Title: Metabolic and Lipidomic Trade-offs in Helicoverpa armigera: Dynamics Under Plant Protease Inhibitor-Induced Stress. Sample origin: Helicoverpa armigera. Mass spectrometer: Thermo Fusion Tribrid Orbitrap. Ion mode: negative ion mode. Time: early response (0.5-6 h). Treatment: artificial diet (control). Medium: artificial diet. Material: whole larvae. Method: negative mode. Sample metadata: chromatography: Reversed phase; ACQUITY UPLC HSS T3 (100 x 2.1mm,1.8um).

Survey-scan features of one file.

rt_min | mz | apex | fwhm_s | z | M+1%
14.31 | 303.057 | 1.7e4 | 41 | - | -
14.38 | 202.079 | 8.9e3 | 4 | - | -
14.39 | 891.712 | 1.2e4 | 12 | - | -
14.44 | 752.714 | 1.0e4 | 11 | 1 | 54
14.46 | 257.052 | 2.9e4 | 71 | - | -
14.50 | 240.929 | 1.1e4 | 6 | - | -
14.50 | 296.890 | 9.9e3 | 7 | - | -
14.51 | 306.919 | 6.9e4 | 6 | - | -
14.51 | 238.932 | 3.5e4 | 7 | - | -
14.51 | 308.916 | 2.4e4 | 5 | - | -
14.51 | 444.891 | 1.0e4 | 6 | - | -
14.52 | 520.911 | 5.6e4 | 6 | 1 | 9
14.52 | 374.907 | 4.5e4 | 5 | 1 | 8
14.52 | 442.894 | 3.5e4 | 6 | - | -
14.52 | 588.898 | 2.0e4 | 6 | - | -
14.52 | 510.882 | 1.5e4 | 6 | - | -
14.52 | 578.870 | 1.0e4 | 3 | - | -
14.57 | 202.079 | 1.4e4 | 4 | - | -
14.61 | 919.743 | 2.9e4 | 13 | 1 | 71
14.61 | 925.750 | 1.0e4 | 4 | - | -
14.75 | 933.759 | 1.1e4 | 10 | 1 | 69
14.80 | 202.079 | 1.1e4 | 3 | - | -
14.95 | 961.790 | 2.2e4 | 13 | - | -
14.98 | 962.793 | 1.6e4 | 14 | - | -
14.99 | 802.561 | 1.1e4 | 7 | - | -
14.99 | 831.596 | 9.9e3 | 7 | - | -
14.99 | 742.540 | 9.4e3 | 6 | - | -
15.02 | 931.780 | 1.9e4 | 10 | 1 | 74
15.05 | 888.670 | 1.8e4 | 26 | 1 | 58
15.19 | 989.821 | 3.2e4 | 16 | 1 | 66
15.23 | 959.811 | 2.2e4 | 12 | 1 | 71
15.24 | 202.079 | 1.4e4 | 3 | - | -
15.30 | 1003.837 | 7.7e4 | 11 | 1 | 60
15.31 | 345.104 | 2.8e4 | 121 | 1 | 10
15.35 | 1018.856 | 1.2e4 | 17 | 1 | 47
15.36 | 299.099 | 4.0e4 | 133 | - | -
15.38 | 1017.853 | 1.7e4 | 14 | - | -
15.40 | 914.686 | 4.5e4 | 46 | - | -
15.45 | 202.079 | 1.0e4 | 5 | - | -
15.48 | 987.842 | 1.3e4 | 15 | - | -
15.48 | 916.693 | 9.1e3 | 44 | - | -
15.52 | 367.052 | 1.1e4 | 32 | - | -
15.52 | 988.846 | 8.7e3 | 18 | 1 | 37
15.53 | 1032.872 | 1.7e4 | 12 | - | -
15.54 | 915.690 | 2.9e4 | 44 | - | -
15.57 | 1031.868 | 2.1e4 | 15 | - | -
15.58 | 982.673 | 1.4e4 | 41 | 1 | 63
15.61 | 338.198 | 5.3e4 | 97 | - | -
15.61 | 315.254 | 1.0e4 | 97 | - | -
15.61 | 312.095 | 8.7e3 | 6 | - | -
15.65 | 269.176 | 8.5e3 | 52 | - | -
15.70 | 341.146 | 1.4e4 | 60 | - | -
15.75 | 1059.901 | 1.2e4 | 14 | - | -
15.75 | 1050.661 | 9.0e3 | 39 | - | -
15.75 | 387.151 | 8.8e3 | 51 | - | -
15.78 | 381.868 | 8.8e3 | 68 | - | -
15.81 | 312.973 | 1.1e4 | 76 | - | -
15.84 | 354.849 | 1.5e4 | 113 | - | -
15.84 | 420.251 | 1.5e4 | 127 | - | -
15.87 | 288.859 | 1.6e4 | 70 | - | -
15.87 | 255.233 | 1.2e4 | 135 | - | -
15.90 | 228.903 | 2.7e4 | 121 | - | -
15.90 | 286.862 | 1.7e4 | 104 | - | -
15.90 | 548.784 | 1.3e4 | 99 | - | -
15.90 | 1060.904 | 1.1e4 | 19 | - | -
15.90 | 536.904 | 9.4e3 | 47 | - | -
15.90 | 297.153 | 8.7e3 | 67 | - | -
15.96 | 296.891 | 7.5e4 | 121 | - | -
15.96 | 230.900 | 1.9e4 | 119 | - | -
15.99 | 255.922 | 9.6e3 | 94 | - | -
15.99 | 325.907 | 9.2e3 | 51 | - | -
16.02 | 298.247 | 1.2e4 | 139 | - | -
16.05 | 364.878 | 7.6e4 | 124 | - | -
16.08 | 366.875 | 5.1e4 | 124 | - | -
16.08 | 356.846 | 1.5e4 | 108 | - | -
16.08 | 268.983 | 1.1e4 | 71 | - | -
16.11 | 429.151 | 2.0e4 | 124 | - | -
16.11 | 461.882 | 1.4e4 | 113 | - | -
16.11 | 299.259 | 1.4e4 | 146 | - | -
16.11 | 584.815 | 9.7e3 | 101 | - | -
16.15 | 409.312 | 2.3e4 | 124 | - | -
16.15 | 325.185 | 2.1e4 | 125 | - | -
16.15 | 517.843 | 1.8e4 | 90 | - | -
16.15 | 236.106 | 1.7e4 | 93 | - | -
16.15 | 494.818 | 1.4e4 | 101 | - | -
16.18 | 490.825 | 4.0e4 | 109 | - | -
16.18 | 572.834 | 1.9e4 | 106 | - | -
16.18 | 1141.979 | 1.7e4 | 14 | 1 | 81
16.18 | 820.734 | 1.3e4 | 84 | - | -
16.18 | 314.242 | 1.1e4 | 117 | - | -
16.18 | 519.841 | 1.1e4 | 90 | - | -
16.18 | 368.872 | 1.1e4 | 110 | - | -
16.18 | 802.898 | 8.7e3 | 18 | - | -
16.21 | 558.812 | 4.7e4 | 108 | - | -
16.21 | 832.760 | 3.3e4 | 106 | - | -
16.21 | 698.781 | 1.7e4 | 104 | - | -
16.21 | 473.283 | 1.4e4 | 56 | - | -
16.21 | 587.828 | 1.2e4 | 97 | - | -
16.21 | 433.869 | 8.5e3 | 72 | - | -
16.24 | 560.809 | 4.7e4 | 106 | - | -
